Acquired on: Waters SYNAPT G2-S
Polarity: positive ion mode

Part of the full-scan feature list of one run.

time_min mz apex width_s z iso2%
5.58 604.354 2.3e3 130 - -
5.58 513.322 2.0e3 55 - -
5.58 908.547 1.9e3 12 - -
5.58 617.886 1.9e3 49 - -
5.58 225.179 1.9e3 32 - -
5.58 392.289 1.7e3 37 - -
5.63 784.509 8.2e3 12 - -
5.63 241.203 1.8e3 26 - -
5.68 847.528 2.4e3 12 - -
5.68 537.353 2.4e3 87 - -
5.68 540.445 1.7e3 26 - -
5.68 579.862 1.7e3 26 - -
5.73 609.880 3.0e3 504 - -
5.73 857.596 2.1e3 18 - -
5.73 629.458 2.0e3 20 - -
5.78 601.518 1.1e4 11 - -
5.78 697.932 2.5e3 315 - -
5.78 749.037 2.0e3 29 - -
5.86 121.966 2.3e3 119 - -
5.86 612.555 2.3e3 87 - -
5.86 499.316 1.9e3 20 - -
5.91 638.571 3.5e3 98 - -
5.91 465.338 2.7e3 165 - -
5.91 719.945 1.7e3 14 - -
5.96 673.484 2.2e3 87 - -
5.96 302.247 2.1e3 145 - -
5.96 590.423 1.9e3 17 - -
5.96 665.464 1.8e3 20 - -
6.01 550.628 2.0e3 41 - -
6.06 764.522 1.1e4 9 - -
6.06 455.338 3.1e3 134 - -
6.06 280.263 2.5e3 344 - -
6.06 355.283 2.3e3 122 - -
6.06 363.310 1.8e3 35 - -
6.11 719.457 1.2e4 12 - -
6.11 313.274 9.0e3 12 - -
6.11 175.148 6.3e3 15 - -
6.11 149.133 6.3e3 15 - -
6.11 135.117 6.0e3 12 - -
6.11 366.373 5.7e3 131 - -
